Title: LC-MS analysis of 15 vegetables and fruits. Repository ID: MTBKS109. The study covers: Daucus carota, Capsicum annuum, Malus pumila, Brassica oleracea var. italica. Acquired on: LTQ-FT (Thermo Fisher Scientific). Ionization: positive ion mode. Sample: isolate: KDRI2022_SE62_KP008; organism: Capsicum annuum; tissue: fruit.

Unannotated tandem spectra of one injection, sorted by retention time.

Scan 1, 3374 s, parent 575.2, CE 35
169.0;15.6
185.1;20.0
215.2;21.0
221.1;12.0
227.1;19.2
229.2;16.7
232.9;11.4
241.0;12.2
251.2;14.0
265.1;15.3
266.3;17.1
269.2;13.8
277.2;18.2
280.3;30.2
283.3;20.5
287.3;11.8
293.0;12.1
305.3;12.9
311.2;12.2
313.1;16.1
351.3;13.9
375.1;14.8
383.1;22.6
391.3;22.5
393.2;45.4
401.4;22.4
411.2;57.7
412.2;15.9
413.4;33.0
429.3;81.1
459.1;11.8
469.6;10.8
493.2;12.9
503.4;16.9
521.2;33.7
557.4;100.0

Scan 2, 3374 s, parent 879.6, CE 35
255.2;3.7
265.3;4.5
271.3;5.5
281.3;4.4
283.2;7.6
295.2;5.6
301.3;5.1
305.2;3.9
323.4;5.0
365.2;3.5
387.1;3.6
411.3;6.2
429.2;22.3
431.3;5.6
497.4;4.0
525.5;4.6
543.5;3.2
553.4;10.8
569.3;4.6
571.5;16.0
573.5;8.6
589.3;10.2
591.3;43.2
609.2;3.9
637.7;3.2
663.5;4.6
681.3;6.1
698.9;7.6
699.5;43.1
715.6;8.1
717.0;4.0
717.6;29.1
733.5;3.8
825.4;5.6
843.5;9.9
861.4;100.0

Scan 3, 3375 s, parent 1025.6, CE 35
348.1;11.0
375.2;17.1
376.2;18.1
411.4;18.7
429.2;33.4
554.4;13.1
571.6;13.1
575.4;12.1
591.2;37.5
592.2;12.9
609.5;19.0
617.6;11.7
656.7;14.6
681.2;21.7
699.1;22.4
700.7;20.8
702.3;12.3
716.2;12.8
717.5;28.2
718.5;10.9
737.0;18.7
738.4;20.3
827.3;26.9
845.6;20.6
846.5;61.9
861.6;15.9
862.5;20.1
863.5;25.0
864.5;24.1
879.3;90.0
880.5;100.0
972.7;10.5
990.5;25.5
1007.4;50.1
1008.4;40.0
1025.9;14.0

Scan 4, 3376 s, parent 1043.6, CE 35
438.6;24.8
441.6;18.6
475.6;20.9
556.7;21.8
632.0;17.9
640.4;18.7
663.5;21.0
682.6;42.1
699.9;49.6
700.7;52.8
716.4;20.2
717.4;32.8
718.1;37.5
718.8;37.2
720.4;47.9
736.4;18.3
738.3;20.1
818.2;21.0
827.7;21.6
844.4;22.9
845.7;22.5
863.4;67.8
864.6;100.0
880.4;40.1
881.8;47.3
882.4;40.5
897.4;28.4
898.3;59.5
915.2;28.2
990.6;22.6
998.5;26.2
1004.7;41.1
1008.0;30.0
1008.8;65.5
1026.2;89.3
1026.8;72.7

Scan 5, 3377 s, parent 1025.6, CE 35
335.2;14.2
361.2;12.0
406.4;12.0
429.1;12.8
430.5;28.5
453.5;13.7
497.4;12.6
543.3;15.9
554.7;30.6
591.3;22.6
592.4;12.7
697.5;17.9
699.9;51.7
702.6;11.3
717.5;26.1
718.5;37.6
721.4;12.1
758.4;11.9
828.6;26.8
845.8;50.5
846.5;24.8
861.0;20.4
862.0;17.9
863.1;28.1
864.4;51.5
873.2;13.5
879.9;57.3
880.6;91.9
951.5;14.1
971.6;30.7
986.6;24.6
990.4;28.8
1004.0;16.9
1007.3;23.8
1008.6;100.0
1025.7;14.6

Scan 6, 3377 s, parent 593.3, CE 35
197.0;100.0
198.2;24.1
209.4;85.6
211.2;13.2
215.2;81.3
217.1;31.8
255.2;54.3
281.4;21.0
285.2;24.1
317.2;42.8
327.4;74.0
333.3;19.3
347.3;75.1
383.3;24.0
388.6;36.5
393.4;56.8
409.5;28.6
411.0;44.1
413.1;18.1
442.1;33.7
445.3;61.9
477.4;24.1
479.7;57.5
546.1;14.7
557.1;22.5
558.1;35.0
565.5;72.1
574.6;96.9
575.5;25.6
593.1;27.2

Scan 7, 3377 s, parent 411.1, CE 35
145.1;5.3
159.1;4.6
172.9;6.9
185.2;4.9
187.0;10.8
197.1;8.6
201.2;4.8
211.0;4.5
212.4;4.8
215.1;7.3
227.0;6.8
229.1;11.3
231.0;6.3
235.4;5.7
239.1;6.5
241.2;9.6
253.2;9.7
255.3;4.6
263.2;4.8
265.2;8.9
275.1;8.3
279.2;12.0
281.3;10.9
283.1;6.3
287.4;12.7
293.2;5.6
297.2;20.0
299.2;4.9
311.3;5.3
328.2;6.4
365.3;15.1
367.3;13.5
375.2;19.2
383.4;9.9
392.5;12.3
393.3;100.0

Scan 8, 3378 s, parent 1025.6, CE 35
403.6;7.8
412.4;7.7
428.3;8.5
429.2;14.9
557.2;12.6
569.8;10.3
572.5;15.0
573.6;16.7
591.1;21.2
635.7;8.7
651.4;8.9
662.4;8.4
663.5;9.5
699.3;19.4
700.3;59.8
712.7;8.6
717.4;16.6
718.5;18.7
735.6;8.7
784.7;11.5
845.7;29.5
846.4;19.0
861.9;13.8
862.6;13.8
863.6;12.5
864.6;19.4
879.5;100.0
880.4;88.5
900.1;8.1
977.2;13.6
987.2;8.7
989.2;15.3
990.4;32.1
1007.5;39.3
1008.5;85.9
1025.9;7.9

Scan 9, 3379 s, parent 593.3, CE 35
174.0;19.7
209.3;25.3
212.3;100.0
223.1;21.8
225.1;38.5
227.3;58.8
229.2;40.0
256.1;36.2
261.9;64.3
283.2;37.7
300.8;49.8
307.1;29.0
317.2;62.9
321.0;29.1
327.1;60.7
343.2;90.6
353.2;30.9
356.9;23.3
379.2;82.3
389.5;27.2
395.2;47.7
413.4;70.4
430.4;74.1
440.2;62.5
442.2;38.4
447.5;17.7
469.5;75.9
490.1;21.5
512.5;72.8
557.5;89.5
575.2;70.1
575.9;72.0

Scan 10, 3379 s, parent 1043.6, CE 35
297.4;11.5
413.2;14.9
492.6;14.7
524.5;20.6
556.6;17.0
571.9;17.1
578.8;19.1
582.5;14.8
592.7;10.8
612.2;17.0
618.6;12.1
630.8;11.3
680.7;32.6
699.4;20.3
700.7;100.0
702.8;11.6
717.7;62.8
718.6;45.9
735.3;10.9
736.4;21.2
753.5;15.2
828.7;26.0
845.6;15.4
846.4;31.4
863.5;20.8
864.4;93.9
880.5;12.5
882.3;46.0
896.9;12.9
897.8;14.9
898.6;63.7
972.4;31.9
989.5;18.9
1008.5;37.4
1025.9;32.3
1026.7;94.2

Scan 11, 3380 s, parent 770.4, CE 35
306.1;8.1
432.2;3.4
450.3;5.9
466.3;4.2
468.2;100.0
608.5;3.4

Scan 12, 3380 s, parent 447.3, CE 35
160.0;3.9
174.3;3.5
189.0;5.9
190.0;4.7
203.3;3.4
228.2;6.4
229.1;3.9
251.0;3.4
254.2;5.4
255.4;4.0
256.1;6.0
266.2;5.8
272.3;3.5
279.8;3.4
282.3;10.2
283.2;4.4
284.2;16.9
296.9;3.4
298.2;7.8
299.1;3.9
300.2;6.6
301.2;9.2
302.3;22.5
326.3;4.8
334.1;7.9
338.3;5.9
340.2;3.5
350.3;4.4
366.3;4.6
367.8;4.5
376.0;3.5
386.2;3.9
394.2;16.9
412.2;29.9
412.9;5.0
430.2;100.0

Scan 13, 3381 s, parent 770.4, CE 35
306.1;8.3
432.3;3.4
450.3;6.1
466.2;4.7
468.2;100.0
608.4;3.1

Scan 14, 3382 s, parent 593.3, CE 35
185.1;48.3
194.9;45.7
197.1;16.7
210.2;53.1
213.0;14.6
223.1;44.4
227.2;20.1
229.0;57.9
257.1;22.2
267.2;31.8
283.0;14.9
285.1;14.5
293.3;33.4
313.3;24.3
325.5;7.1
327.1;57.3
335.3;37.2
375.3;40.8
384.6;24.4
391.1;28.7
399.4;24.7
400.2;19.2
413.3;26.6
427.4;43.8
429.3;48.6
447.2;91.3
448.4;29.7
455.4;38.3
456.2;31.8
469.7;38.4
471.2;28.7
495.6;83.4
534.9;26.6
549.6;28.8
575.5;100.0

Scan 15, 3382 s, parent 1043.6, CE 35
431.5;30.6
459.5;24.5
468.5;32.3
476.4;27.3
496.9;20.1
551.5;23.8
566.5;26.1
589.3;20.3
616.8;27.9
663.6;22.4
682.7;26.7
700.6;78.7
702.5;28.4
712.4;20.1
717.6;38.5
718.4;70.0
719.0;59.7
844.8;31.2
860.5;25.9
863.7;55.0
864.7;43.7
879.5;21.5
880.4;44.0
881.5;42.3
882.4;25.0
896.0;20.8
898.5;45.5
968.4;19.1
985.0;21.5
990.7;21.4
998.8;23.4
1008.6;69.5
1025.7;44.0
1026.5;100.0
1032.8;34.5
1043.8;33.6

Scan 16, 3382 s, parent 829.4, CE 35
250.1;69.9
265.2;4.0
293.1;21.5
310.4;4.3
338.3;11.7
355.2;6.7
356.1;24.3
474.2;47.6
483.3;5.4
723.3;100.0
811.4;28.5

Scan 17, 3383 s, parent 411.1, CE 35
130.9;6.0
159.2;9.6
197.1;7.4
199.0;7.3
201.1;6.6
209.1;12.6
211.0;7.0
225.1;13.3
227.2;15.3
229.1;7.5
249.0;6.4
251.1;7.2
252.9;6.4
265.3;6.9
269.3;9.2
281.3;15.8
283.4;11.1
285.0;6.6
297.2;21.6
301.4;5.2
305.3;5.3
307.3;8.1
319.2;9.9
325.4;6.1
333.3;7.6
335.3;6.7
339.4;5.2
347.3;7.5
353.3;9.7
355.3;6.1
365.4;11.9
369.6;9.6
370.4;6.1
375.3;15.1
392.5;17.6
393.3;100.0

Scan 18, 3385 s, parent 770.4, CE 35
306.1;7.2
432.2;3.9
450.2;6.5
466.2;5.5
468.3;100.0
608.4;3.3

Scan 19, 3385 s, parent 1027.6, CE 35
319.6;8.2
359.7;10.0
384.6;9.0
403.0;11.1
446.6;11.3
473.5;9.3
527.6;12.0
549.4;11.4
553.3;11.2
605.1;14.2
619.7;10.1
639.4;10.6
665.7;15.9
681.3;8.2
683.6;14.9
687.4;17.0
701.4;64.6
702.7;8.3
703.7;16.4
719.5;12.6
735.3;16.1
739.3;14.5
756.1;9.7
819.7;11.1
821.3;17.6
829.5;34.3
847.4;48.1
865.5;63.7
880.4;9.3
881.6;40.2
893.4;10.6
931.3;15.6
973.0;19.3
973.7;24.9
1006.5;21.2
1009.6;100.0

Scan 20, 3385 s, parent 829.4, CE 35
250.2;72.8
264.9;5.6
293.1;28.4
310.1;5.9
338.2;8.0
355.3;6.8
356.1;20.3
429.2;3.2
439.4;4.4
474.2;55.3
483.3;6.0
501.2;3.4
723.3;100.0
811.5;36.2

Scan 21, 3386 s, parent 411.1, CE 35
147.0;4.8
150.9;4.6
159.1;4.7
165.0;5.5
170.0;5.6
182.9;6.1
187.0;8.0
195.1;5.0
212.6;4.7
214.6;5.0
227.0;5.2
229.2;5.2
231.0;14.8
238.4;5.3
239.1;12.9
242.4;12.5
251.3;6.5
253.2;9.8
259.1;7.0
261.3;7.2
267.3;6.3
271.3;9.4
281.3;5.2
283.2;15.1
297.2;10.9
299.3;6.3
313.2;8.4
337.4;6.5
349.3;18.9
351.3;5.9
353.2;8.0
357.1;5.4
365.1;7.3
375.4;27.0
392.2;13.6
393.3;100.0

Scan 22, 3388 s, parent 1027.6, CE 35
301.5;9.9
349.3;12.5
377.2;15.1
493.3;13.7
517.4;12.5
529.5;10.6
535.4;9.9
547.4;13.4
553.5;17.5
554.8;13.3
555.4;10.1
572.5;14.6
581.5;13.5
606.7;15.6
610.8;11.6
665.0;17.7
681.5;17.8
683.7;31.1
701.4;100.0
719.5;93.5
793.6;25.5
801.6;9.9
811.5;13.1
829.5;14.4
847.2;16.3
847.8;62.7
863.7;47.0
864.9;12.7
865.5;15.2
880.9;23.1
881.8;48.0
967.7;11.6
975.3;15.3
991.6;23.1
1009.5;66.4
1027.9;17.5

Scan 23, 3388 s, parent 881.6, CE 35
283.3;4.1
301.3;3.0
401.5;3.4
411.3;5.6
459.3;3.0
521.2;3.5
553.5;7.0
555.3;5.0
557.3;3.9
571.5;8.8
572.5;3.6
591.4;4.7
592.2;4.5
593.4;6.3
639.6;14.2
665.4;12.4
683.4;33.3
699.6;9.7
700.7;23.9
701.5;100.0
717.4;5.2
718.4;12.1
719.5;29.4
735.2;6.0
826.6;3.8
837.3;3.6
844.6;4.9
845.5;6.5
862.4;15.4
863.5;57.2

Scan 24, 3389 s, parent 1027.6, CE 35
341.3;11.6
349.0;10.8
526.3;14.6
534.2;34.2
553.6;17.0
571.2;21.9
572.7;24.7
573.4;22.5
604.5;11.0
622.8;10.0
644.4;15.9
658.3;15.2
664.4;12.9
665.3;9.0
683.5;16.4
689.4;14.1
702.5;100.0
717.7;16.7
718.7;14.9
720.6;31.2
740.5;9.3
772.5;13.0
829.4;15.3
830.2;9.4
847.5;33.3
848.5;30.2
864.2;19.6
865.3;12.2
866.4;36.5
880.4;20.6
882.5;24.9
928.0;9.2
992.8;21.8
1003.0;28.5
1009.6;35.4
1010.5;42.6

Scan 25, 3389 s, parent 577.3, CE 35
173.0;15.5
179.2;11.6
187.2;7.7
196.2;7.6
227.1;14.7
245.2;16.1
267.4;13.3
279.3;13.0
283.9;8.7
285.1;9.7
304.4;8.5
305.2;9.2
307.1;9.1
309.3;15.8
321.1;10.7
337.2;10.2
346.4;12.2
349.4;8.4
357.3;12.6
365.3;11.8
366.8;15.7
369.1;9.6
371.3;8.1
377.1;11.6
387.1;10.1
394.2;7.9
395.3;33.8
412.2;9.6
413.3;39.4
414.1;37.5
415.2;7.6
430.1;11.1
431.4;95.6
523.5;33.3
541.4;20.1
559.2;100.0

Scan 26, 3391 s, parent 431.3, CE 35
135.0;8.7
145.1;11.4
149.0;15.4
157.1;11.9
159.1;15.8
161.1;9.1
163.1;13.9
173.1;19.8
183.0;9.4
185.0;12.7
187.1;17.8
189.1;24.5
201.1;11.1
227.2;21.6
229.2;12.4
255.2;21.0
257.2;30.1
265.1;23.9
267.2;35.4
281.2;15.5
283.3;33.0
285.3;100.0
295.1;10.3
301.2;14.9
313.1;12.3
323.3;8.5
327.3;13.1
339.2;12.1
349.3;10.4
351.2;20.1
367.3;22.1
369.3;34.9
377.3;28.3
395.3;95.2
412.8;48.1
413.4;99.5

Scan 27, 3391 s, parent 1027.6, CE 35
350.6;9.7
381.4;8.9
405.5;10.5
407.4;14.9
429.2;8.8
435.3;7.9
457.1;9.8
509.6;9.5
539.5;10.9
557.4;8.1
570.6;12.0
572.6;9.8
573.6;27.7
574.5;21.9
576.5;11.3
637.7;7.8
641.5;12.8
665.6;13.7
669.2;10.9
683.5;16.7
701.4;100.0
702.0;12.1
703.6;13.6
717.6;9.0
719.4;56.2
781.5;18.3
829.6;17.6
839.6;9.9
847.6;44.0
863.6;44.3
865.5;42.7
881.6;58.2
955.2;10.3
991.3;28.6
1009.6;67.5
1027.9;13.2

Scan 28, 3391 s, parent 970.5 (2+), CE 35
305.4;4.0
384.9;7.7
395.0;4.6
400.9;8.7
431.2;10.9
445.8;4.7
450.1;4.2
454.3;4.3
468.2;100.0
498.7;4.8
553.0;5.2
614.5;13.0
616.5;7.5
673.4;5.3
678.7;5.8
683.8;8.4
710.0;4.8
764.8;4.1
808.4;6.3
847.3;4.6
884.4;4.0
895.9;7.8
926.4;15.1
952.5;6.3
953.8;12.9
991.5;4.2
1009.4;21.1
1041.8;6.2
1064.4;17.6
1078.2;8.3
1224.7;9.8
1332.6;5.0
1348.7;66.4
1437.3;12.0
1494.2;12.9
1494.8;55.4

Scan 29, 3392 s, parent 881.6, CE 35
271.3;3.5
284.7;3.6
311.3;3.1
319.2;3.3
361.8;3.4
367.1;4.7
391.5;3.6
399.4;4.0
411.6;8.0
483.4;3.6
515.4;3.4
548.6;3.3
553.3;7.4
555.4;3.2
571.4;7.5
573.5;7.3
579.4;4.8
592.2;5.3
621.8;3.3
639.4;9.7
647.5;8.2
665.1;5.6
681.4;3.4
683.5;29.4
699.7;7.6
700.7;28.4
701.5;100.0
718.5;13.1
719.5;40.0
735.1;5.3
735.8;4.3
827.7;3.6
844.6;3.7
845.5;4.7
862.6;15.1
863.6;47.1

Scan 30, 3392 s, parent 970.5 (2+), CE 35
285.5;77.2
321.5;77.9
332.4;37.7
395.5;43.9
399.6;25.3
404.3;43.7
415.4;25.1
430.3;39.0
503.5;32.6
505.1;45.7
515.4;32.6
557.4;31.7
559.2;51.0
575.2;22.8
581.3;25.0
643.1;36.3
644.2;60.1
646.5;40.8
661.3;47.0
662.0;74.7
685.1;35.4
700.2;22.3
721.5;45.6
723.3;25.0
743.6;41.4
772.4;33.1
789.4;64.5
807.2;100.0
808.6;58.3
821.4;40.0
883.5;43.9
911.6;64.2
925.8;25.1
926.5;40.4
933.1;49.5
952.6;50.8

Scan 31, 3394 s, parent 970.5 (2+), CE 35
282.5;23.6
284.0;31.6
305.2;8.0
360.0;7.9
375.4;9.9
380.2;12.7
393.2;11.2
395.4;13.6
413.3;16.1
417.4;5.6
427.2;23.0
429.2;6.5
433.6;10.2
447.3;6.6
468.3;6.1
480.7;9.9
489.4;11.3
507.4;16.6
524.2;50.0
541.3;10.4
558.3;23.4
576.4;13.7
587.4;7.5
601.6;17.0
608.5;34.0
628.9;8.4
679.6;10.7
753.3;8.9
789.1;13.1
790.4;8.0
809.1;20.2
925.4;19.2
926.3;18.4
933.7;27.4
1118.3;43.8
1315.3;100.0

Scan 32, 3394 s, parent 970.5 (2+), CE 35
312.3;19.3
339.1;50.2
344.0;18.4
352.2;33.8
369.1;14.1
395.3;14.8
429.5;37.2
449.9;47.7
468.0;85.2
468.7;32.7
470.3;42.1
514.5;24.8
526.1;14.7
568.6;14.6
596.3;13.9
606.8;86.6
614.4;81.4
626.3;38.5
662.5;23.1
680.5;40.9
683.5;28.8
708.6;17.0
773.6;16.1
783.6;17.7
808.9;20.8
866.7;18.8
926.4;14.6
952.3;25.6
953.2;100.0
1002.8;15.4
1064.8;21.1
1348.5;59.3
1362.9;64.1
1494.6;82.0
1495.2;33.3
1511.5;35.7

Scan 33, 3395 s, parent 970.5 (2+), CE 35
293.2;7.1
393.0;11.8
419.2;8.3
431.4;14.6
432.4;13.6
447.3;8.2
468.3;73.4
469.3;29.5
522.6;7.3
614.2;8.1
687.7;14.2
748.1;7.6
771.1;7.3
776.5;7.1
808.4;8.1
809.6;8.7
875.8;8.9
899.8;7.7
952.6;21.0
953.7;14.5
1005.6;13.1
1027.4;20.8
1060.5;6.8
1064.5;10.0
1065.6;11.2
1185.9;13.6
1214.5;17.6
1327.7;10.0
1348.8;31.3
1349.8;46.5
1438.2;10.3
1451.3;9.6
1454.0;13.5
1455.1;18.0
1494.9;31.3
1495.7;100.0

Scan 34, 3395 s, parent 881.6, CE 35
299.1;3.5
315.4;3.2
363.3;5.4
393.2;3.1
497.6;6.3
499.5;3.3
525.3;4.3
553.4;13.5
555.4;8.5
557.3;4.5
571.4;4.3
572.6;5.7
573.5;6.9
575.3;3.6
592.3;3.8
597.4;4.3
619.7;3.7
621.5;4.4
639.5;12.2
643.5;3.0
647.0;3.4
647.7;7.8
665.5;12.8
679.6;3.1
683.0;4.0
683.6;25.5
699.4;6.1
700.6;12.2
701.6;100.0
718.8;15.4
719.6;34.4
845.6;8.1
862.5;14.3
863.4;48.9

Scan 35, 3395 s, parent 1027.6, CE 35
318.2;21.9
357.2;29.2
361.2;29.4
395.7;22.1
461.5;16.9
560.5;16.1
561.7;25.2
586.5;14.8
594.3;18.8
617.3;23.3
640.8;36.4
656.5;22.0
676.1;33.5
681.2;29.1
684.5;85.0
701.3;14.8
702.5;100.0
720.6;15.5
732.8;20.1
746.0;17.4
794.6;21.3
812.8;68.1
830.9;23.7
848.5;54.0
864.7;23.7
866.7;61.7
882.6;34.0
897.4;19.0
938.3;27.9
948.0;63.8
970.9;68.1
974.3;22.0
979.9;39.5
992.4;17.5
1010.7;69.0
1011.7;23.2

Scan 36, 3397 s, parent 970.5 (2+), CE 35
304.1;18.9
316.3;13.8
366.4;26.0
383.3;12.7
395.3;25.8
396.4;23.1
418.8;26.0
449.9;11.7
468.1;12.7
541.1;24.7
555.4;29.9
558.9;16.7
659.5;20.9
666.3;30.8
738.5;41.9
808.3;100.0
824.9;13.7
884.1;9.7
923.4;28.9
935.5;37.7
952.4;21.8
970.8;29.9
1064.4;40.5
1224.1;14.8
1348.8;33.7
1494.9;15.8

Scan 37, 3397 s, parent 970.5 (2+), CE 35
286.2;19.4
305.4;16.1
313.2;14.4
324.3;34.8
352.5;22.7
393.2;100.0
396.5;34.5
401.2;12.8
411.5;43.8
461.1;11.2
477.3;29.5
487.5;29.8
506.6;30.0
514.9;12.8
516.3;11.2
526.3;32.3
537.5;41.7
559.8;43.7
595.2;16.1
617.6;51.0
649.3;12.0
662.2;14.4
671.4;22.7
741.3;16.9
756.3;61.5
763.2;38.0
769.0;12.0
771.4;20.2
772.3;16.1
790.5;72.4
915.2;30.0
916.6;27.5
934.3;21.0
954.4;16.9
972.0;12.0
1283.5;29.1

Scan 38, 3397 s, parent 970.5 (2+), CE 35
319.3;16.1
357.2;18.0
359.0;26.4
365.2;15.6
370.1;20.6
403.5;11.9
413.4;11.3
431.1;77.0
468.3;73.5
469.5;16.8
475.4;17.7
489.5;22.1
560.1;12.4
601.4;14.6
659.1;25.6
731.4;17.3
746.7;14.7
808.6;31.8
824.7;46.1
833.4;17.8
862.3;17.1
863.7;13.6
898.4;54.7
927.3;22.2
953.5;12.7
1026.9;40.1
1041.8;24.4
1046.0;10.7
1206.5;24.2
1220.3;24.2
1275.5;16.1
1348.8;14.6
1349.8;16.8
1419.7;32.5
1493.4;30.4
1495.6;100.0

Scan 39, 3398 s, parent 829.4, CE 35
250.2;96.1
265.0;7.5
293.1;30.1
309.1;4.4
310.2;8.6
338.2;22.5
355.1;4.4
356.1;35.4
474.2;62.3
483.4;8.2
619.3;4.0
723.4;100.0
767.6;4.2
811.4;25.5

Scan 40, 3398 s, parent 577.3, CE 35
173.2;20.6
189.1;27.5
196.2;17.1
199.1;23.0
223.1;20.8
229.5;22.6
239.1;16.3
241.1;35.7
257.0;16.7
262.1;21.8
265.2;22.2
267.5;17.9
277.4;28.1
283.3;16.9
285.4;40.0
321.3;26.4
322.7;18.5
334.4;20.7
353.3;18.4
361.3;21.7
367.2;18.1
395.2;58.1
413.3;99.4
414.4;66.2
415.3;30.2
430.5;26.0
431.3;56.9
439.4;28.0
443.0;32.3
453.2;16.7
487.3;22.3
489.4;22.6
530.5;27.5
541.4;100.0
558.2;35.7
559.3;97.4
